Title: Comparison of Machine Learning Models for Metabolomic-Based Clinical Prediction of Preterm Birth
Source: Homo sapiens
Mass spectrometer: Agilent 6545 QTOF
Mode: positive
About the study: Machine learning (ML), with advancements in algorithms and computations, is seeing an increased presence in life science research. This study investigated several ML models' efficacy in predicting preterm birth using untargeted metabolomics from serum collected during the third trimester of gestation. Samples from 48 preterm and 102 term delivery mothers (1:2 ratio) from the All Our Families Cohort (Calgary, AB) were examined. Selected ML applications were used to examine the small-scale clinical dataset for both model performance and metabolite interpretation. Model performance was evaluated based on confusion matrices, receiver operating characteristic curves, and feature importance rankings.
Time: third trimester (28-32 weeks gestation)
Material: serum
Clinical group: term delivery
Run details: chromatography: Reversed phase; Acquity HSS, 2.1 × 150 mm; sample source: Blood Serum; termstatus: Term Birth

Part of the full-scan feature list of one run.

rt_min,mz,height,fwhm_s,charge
4.66,929.544,2.6e3,13,1
4.66,234.123,2.4e3,3,1
4.66,221.078,1.2e3,7,-
4.66,137.096,1.0e3,6,-
4.66,263.124,8.3e2,4,-
4.67,123.091,7.0e2,11,-
4.67,609.308,1.9e3,3,1
4.67,307.099,1.8e3,3,-
4.67,539.266,1.1e3,3,-
4.68,719.408,1.8e3,17,-
4.68,205.044,1.2e3,3,-
4.68,233.114,4.5e3,3,-
4.68,183.062,2.9e3,3,-
4.68,663.874,1.4e3,14,1
4.68,199.027,7.7e2,4,-
4.68,120.531,6.9e2,3,-
4.69,279.119,1.3e3,7,-
4.69,350.224,8.4e2,12,-
4.69,622.355,6.9e2,20,-
4.69,207.098,2.9e3,5,1
4.69,699.438,8.5e2,7,1
4.70,750.425,8.7e2,10,-
4.70,283.151,4.1e3,5,1
4.70,163.549,3.1e3,3,2
4.70,143.036,1.8e3,3,-
4.70,471.195,1.5e3,4,1
4.70,289.101,1.3e3,3,-
4.70,471.736,8.8e2,4,2
4.70,291.080,8.6e2,3,-
4.70,213.073,8.4e2,4,-
4.70,806.460,7.4e2,13,-
4.71,169.086,2.3e3,4,-
4.71,386.203,2.2e3,3,1
4.71,257.135,1.9e3,4,-
4.71,775.444,1.6e3,11,1
4.71,672.878,1.1e3,15,-
4.71,467.263,1.0e3,2,-
4.71,211.057,8.0e2,4,-
4.71,261.156,7.0e2,3,-
4.72,569.313,3.9e3,3,1
4.72,250.143,2.7e3,3,-
4.72,143.118,2.3e3,3,-
4.72,728.413,1.6e3,9,2
4.72,625.373,1.4e3,12,-
4.72,298.128,7.1e2,4,-
4.72,103.054,3.7e3,3,1
4.72,211.131,1.7e3,4,-
4.72,783.946,1.6e3,9,2
4.72,719.910,1.3e3,9,2
4.72,283.114,1.2e3,7,-
4.72,357.117,8.5e2,3,-
4.72,91.054,7.0e2,5,-
4.73,223.110,1.7e3,3,-
4.73,736.440,1.4e3,17,-
4.73,452.736,7.0e2,4,2
4.73,265.120,1.4e3,3,-
4.73,861.493,8.0e2,14,-
4.74,624.371,4.4e3,12,-
4.74,219.099,1.0e3,8,-
4.74,727.410,9.5e2,10,-
4.74,789.463,8.2e2,16,-
4.74,726.414,7.2e2,13,2
4.74,677.397,2.1e3,10,1
4.74,782.450,7.5e2,14,2
4.75,774.942,1.6e3,10,1
4.75,320.463,9.5e2,2,-
4.75,791.456,7.0e2,13,-
4.75,839.481,1.6e3,10,-
4.75,597.765,1.6e3,3,2
4.75,608.756,1.3e3,3,2
4.75,921.429,1.1e3,3,-
4.75,461.218,1.1e3,3,2
4.75,238.143,9.3e2,3,-
4.76,830.977,1.2e3,11,-
4.76,411.495,1.0e3,4,3
4.77,383.130,4.8e3,4,1
4.77,735.438,3.7e3,15,-
4.77,363.478,2.0e3,3,3
4.77,323.093,1.2e3,3,-
4.77,343.135,1.1e3,3,-
4.77,414.234,8.4e2,21,-
4.77,642.869,7.5e2,12,2
4.77,253.140,3.4e3,7,1
4.77,525.739,3.0e3,3,2
4.77,544.712,1.0e3,4,2
4.77,288.158,7.2e2,3,-
4.78,231.098,1.3e3,7,-
4.78,839.982,1.3e3,10,1
4.78,554.249,9.2e2,4,-
4.78,536.729,8.9e2,4,2
4.78,382.485,8.7e2,3,3
4.78,495.275,8.6e2,4,-
4.78,217.083,8.3e2,5,-
4.78,592.344,7.8e2,10,-
4.78,790.952,7.0e2,10,-
4.78,251.175,4.2e3,3,1
4.78,255.120,4.1e3,5,1
4.78,121.088,2.4e3,4,-
4.78,830.476,1.6e3,12,1
4.78,261.069,1.4e3,3,-
4.78,653.333,1.1e3,4,1
4.78,405.758,1.0e3,11,-
4.78,886.010,9.6e2,12,-
4.78,126.593,9.4e2,3,-
4.78,338.161,8.9e2,3,-
4.78,587.335,8.6e2,12,-
4.78,838.478,7.7e2,14,-
4.79,209.115,3.6e3,7,1
4.79,132.039,1.2e3,4,-
4.79,847.505,1.1e3,18,-
4.80,269.135,4.3e3,5,-
4.80,391.192,2.1e3,7,1
4.80,666.269,2.1e3,3,2
4.80,345.150,1.6e3,4,-
4.80,655.279,1.5e3,4,2
4.80,791.997,1.4e3,5,-
4.80,355.135,1.4e3,5,-
4.80,895.014,1.2e3,11,2
4.80,941.544,9.9e2,13,-
4.80,127.074,9.8e2,8,-
4.80,840.483,7.5e2,11,-
4.80,685.102,7.0e2,4,-
4.80,432.707,2.1e3,3,2
4.80,111.525,1.1e3,4,-
4.80,886.389,7.6e2,3,-
4.81,306.205,2.4e3,3,1
4.81,791.797,1.4e3,4,-
4.81,451.680,1.4e3,3,2
4.81,886.511,1.3e3,12,2
4.81,227.088,1.3e3,4,-
4.81,676.668,1.2e3,4,3
4.81,792.198,1.2e3,5,-
4.81,449.837,1.1e3,3,3
4.81,951.050,9.2e2,12,-
4.81,698.403,8.7e2,12,-
4.81,260.138,7.3e2,3,-
4.82,161.057,2.3e3,3,-
4.82,197.078,1.9e3,4,-
4.82,301.456,1.2e3,3,3
4.82,189.050,1.0e3,3,-
4.82,792.401,7.2e2,6,-
4.82,165.088,3.2e3,3,1
4.82,122.059,2.4e3,4,-
4.82,215.125,1.4e3,5,-
4.82,183.033,7.2e2,3,-
4.82,949.547,7.0e2,18,2
4.83,950.548,1.3e3,11,-
4.83,257.099,8.8e2,6,-
4.83,942.546,8.7e2,12,-
4.83,110.060,7.8e2,4,-
4.83,580.344,7.5e2,8,-
4.83,698.904,7.1e2,12,-
4.83,613.338,1.5e3,3,1
4.83,318.163,1.5e3,4,2
4.83,483.274,1.1e3,11,-
4.84,233.114,1.7e3,5,-
4.84,95.085,1.4e3,6,-
4.84,788.465,1.3e3,16,-
4.84,538.808,1.3e3,15,1
4.84,201.111,1.2e3,4,-
4.84,461.292,8.5e2,13,-
4.84,151.075,8.4e2,3,-
4.85,297.179,3.2e3,4,1
4.85,157.085,2.9e3,5,-
4.85,123.080,2.3e3,4,-
4.85,997.077,7.3e2,11,-
4.85,655.734,7.2e2,8,-
4.85,247.055,4.5e3,4,1
4.85,273.130,2.4e3,4,-
4.85,97.065,1.5e3,10,-
4.85,355.210,8.6e2,3,-
4.85,263.124,7.6e2,6,-
4.85,137.059,7.4e2,4,-
4.85,754.438,7.1e2,12,-
4.85,442.209,7.1e2,5,-
4.86,945.563,1.3e3,14,-
4.86,195.149,1.0e3,2,-
4.86,172.133,1.0e3,7,-
4.86,958.571,9.7e2,18,-
4.86,942.046,9.6e2,12,-
4.86,121.022,8.4e2,5,-
4.86,483.776,7.0e2,12,-
4.86,207.098,3.5e3,4,1
4.86,317.156,1.9e3,10,-
4.86,141.536,1.4e3,5,-
4.86,98.975,7.0e2,4,-
4.87,229.104,3.4e3,6,1
4.87,98.044,1.1e3,3,-
4.87,200.059,7.8e2,3,-
4.88,944.563,5.5e3,13,-
4.88,271.060,2.7e3,3,-
4.88,846.504,2.5e3,17,-
4.88,957.571,1.7e3,16,-
4.88,372.224,1.1e3,3,-
4.88,212.126,1.0e3,9,-
4.88,227.085,9.8e2,6,-
4.88,753.937,7.5e2,10,-
4.88,352.164,3.5e3,3,1
4.88,457.232,7.8e2,6,2
4.88,472.283,7.3e2,12,-
4.89,360.174,1.3e3,3,2
4.89,143.070,1.1e3,3,-
4.89,899.531,8.7e2,19,1
4.90,539.310,1.3e3,10,-
4.90,315.135,1.3e3,3,-
4.90,363.154,7.7e2,4,-
4.90,703.412,7.6e2,11,1
4.90,167.106,1.2e3,5,-
4.90,182.088,1.2e3,7,-
4.91,997.579,1.0e3,12,-
4.91,483.288,9.1e2,3,-
4.91,182.190,1.0e3,3,-
4.91,516.826,7.4e2,14,-
4.92,705.412,1.6e3,15,-
4.92,809.471,8.1e2,14,-
4.93,199.094,2.8e3,3,-
4.93,340.176,1.7e3,3,2
4.93,594.343,1.6e3,15,2
4.93,265.140,1.1e3,7,-
4.93,268.151,1.1e3,4,-
4.93,297.094,1.1e3,4,-
4.93,657.371,7.1e2,4,-
4.94,383.195,1.6e3,4,1
4.94,387.160,1.4e3,3,1
4.94,649.876,1.4e3,16,2
4.95,327.140,1.5e3,10,-
4.95,132.080,9.7e2,3,-
4.95,345.187,7.8e2,8,-
4.95,136.075,7.2e2,4,-
4.95,178.086,1.5e3,4,-
4.95,435.218,1.4e3,6,-
4.95,159.092,7.9e2,4,-
4.96,109.064,2.5e3,4,-
4.96,183.101,1.2e3,4,-
4.96,279.181,5.2e3,3,1
4.96,140.095,4.3e3,3,-
4.96,169.086,2.7e3,4,-
4.96,206.087,1.2e3,3,-
4.96,124.533,9.7e2,4,-
4.97,121.089,1.1e3,3,-
4.97,817.481,7.8e2,16,-
4.98,705.912,1.4e3,13,-
4.98,382.187,1.1e3,3,2
4.98,210.110,8.8e2,8,-
4.98,465.265,3.9e3,5,1
4.98,213.146,2.1e3,3,-
4.98,165.089,1.2e3,7,-
4.98,742.302,1.1e3,3,1
4.99,196.094,7.6e2,6,-
5.00,281.098,2.1e3,5,-
5.00,231.122,1.8e3,3,-
5.00,816.479,1.7e3,12,-
5.00,164.557,9.2e2,4,-
5.00,211.131,7.1e2,7,-
5.01,207.099,3.0e3,4,1
5.01,760.945,1.5e3,14,2
5.01,213.110,1.2e3,5,-
5.02,362.189,1.6e3,3,2
5.02,816.980,1.3e3,13,-
5.02,175.073,1.0e3,4,-
5.02,501.258,8.6e2,6,2
5.02,372.224,7.3e2,3,-
5.03,872.012,1.3e3,13,2
5.04,361.182,2.5e3,9,-
5.04,279.119,1.9e3,5,1
5.04,167.038,1.0e3,3,-
5.05,153.090,2.9e3,4,1
5.05,125.541,9.1e2,4,-
5.05,188.128,7.4e2,4,-
5.05,181.083,2.0e3,4,-
5.05,171.102,1.6e3,4,-
5.05,114.091,1.3e3,4,-
5.05,255.053,7.1e2,5,-
5.06,928.048,1.1e3,13,-
5.06,404.200,8.8e2,3,2
5.06,282.131,7.0e2,4,-
5.06,219.098,2.4e3,4,1
5.07,158.063,1.1e3,4,-
5.07,199.094,4.0e3,4,1
5.07,401.176,1.9e3,4,1
5.07,927.547,1.4e3,15,-
5.07,523.270,7.5e2,6,2
5.08,104.043,2.1e3,7,-
5.08,983.582,1.2e3,14,2
5.08,188.070,7.3e2,4,-
5.09,244.107,8.7e2,3,-
5.09,241.104,5.1e3,7,1
5.09,509.291,2.2e3,5,-
5.09,150.089,2.0e3,12,-
5.09,317.156,1.9e3,3,-
5.09,177.089,1.8e3,4,-
5.09,928.548,9.2e2,13,-
5.09,479.244,8.5e2,8,-
5.10,251.184,4.4e3,5,-
5.10,335.137,3.4e3,5,1
5.10,124.557,2.9e3,7,-
5.10,212.059,2.0e3,6,-
5.10,279.083,7.7e2,3,-
5.10,145.070,2.3e3,8,-
5.10,983.080,8.9e2,14,-
5.10,199.130,7.3e2,3,-
5.11,213.145,2.4e3,3,-
5.11,384.203,8.9e2,3,-
5.12,189.088,4.5e3,3,-
5.12,233.114,9.1e2,8,-
5.12,239.089,5.8e3,4,1
5.12,253.140,1.7e3,18,-
5.12,261.070,9.5e2,4,-
5.14,287.145,1.8e3,14,-
5.14,125.096,1.2e3,4,-
5.14,228.121,8.6e2,4,-
5.15,682.239,1.1e3,4,2
5.15,674.256,9.0e2,4,2
5.15,545.284,7.1e2,6,-
5.16,663.266,9.9e2,4,2
5.16,109.101,7.8e2,6,-
5.16,167.070,8.4e2,3,-
5.17,157.133,3.0e3,3,-
5.17,247.094,2.0e3,4,1
5.17,163.549,7.7e2,3,-
5.18,269.099,5.1e3,3,1
5.18,256.165,1.7e3,3,1
5.19,252.128,2.3e3,9,-
5.19,123.056,1.3e3,9,-
5.19,406.214,1.1e3,4,-
5.20,249.109,3.6e3,4,1
5.20,271.060,3.4e3,3,-
5.20,405.208,2.1e3,8,-
5.20,240.120,1.9e3,3,-
5.20,553.317,1.2e3,5,1
5.20,224.125,1.2e3,3,-
5.20,187.084,7.6e2,3,-
5.20,164.104,3.4e3,3,-
5.20,267.156,3.2e3,3,1
5.20,213.110,8.8e2,3,-
5.20,165.103,7.2e2,3,-
5.21,222.110,7.2e2,3,-
5.22,263.124,2.8e3,3,1
5.22,135.044,1.6e3,4,-
5.22,194.117,1.2e3,3,-
5.22,107.512,1.0e3,4,-
5.23,291.112,2.1e3,11,1
5.23,167.106,1.0e3,4,-
5.23,207.158,1.4e3,11,-
5.23,208.130,9.1e2,6,-
5.23,318.195,7.6e2,8,-
5.24,173.080,7.6e2,4,-
5.25,217.106,2.2e3,4,1
5.25,317.192,4.4e3,9,-
5.25,255.120,3.5e3,7,1
5.25,728.748,1.3e3,4,2
5.25,428.229,7.0e2,3,-
5.26,731.757,1.3e3,4,2
5.26,135.080,9.6e2,5,-
5.26,725.743,9.5e2,3,2
5.26,739.739,8.8e2,4,2
5.26,266.174,8.7e2,3,-
5.26,736.731,8.3e2,4,2
5.26,283.114,4.6e3,4,1
5.26,130.123,3.7e3,4,1
5.26,243.120,1.9e3,5,-
5.26,491.490,1.0e3,4,3
5.27,312.143,9.3e2,5,-
5.28,299.145,9.0e2,11,-
5.29,295.150,3.4e3,12,1
5.30,321.130,3.4e3,7,1
5.30,227.088,9.5e2,4,-
5.30,353.119,3.1e3,3,1
5.30,223.072,1.2e3,6,-
5.30,389.179,9.3e2,6,-
5.31,383.202,1.1e3,4,-
5.31,337.124,8.2e2,4,-
5.31,611.323,6.9e2,4,2
5.32,239.127,2.4e3,4,1
5.32,288.126,8.8e2,3,-
5.32,287.124,9.0e2,4,-
5.33,327.140,2.1e3,4,1
5.33,186.148,1.9e3,3,-
5.34,223.094,3.7e3,8,-
5.34,449.234,1.6e3,7,1
5.35,149.044,1.5e3,3,-
5.35,247.130,7.5e2,3,-
5.36,245.114,3.0e3,4,1
5.36,197.078,2.1e3,3,-
5.36,231.023,1.1e3,3,-
5.36,227.125,4.6e3,5,1
5.36,265.104,1.3e3,7,-
5.37,293.135,1.8e3,9,1
5.37,171.049,8.0e2,4,-
5.38,249.109,3.1e3,6,-
5.38,153.090,2.3e3,11,-
5.38,125.541,2.3e3,12,-
5.38,167.038,1.6e3,10,-
5.38,209.048,2.7e3,9,-
5.38,125.096,1.3e3,13,-
5.39,240.193,1.4e3,3,-
5.41,208.064,9.8e2,9,-
5.41,219.099,3.4e3,3,1
5.41,171.101,2.1e3,11,-
5.41,277.140,1.6e3,4,-
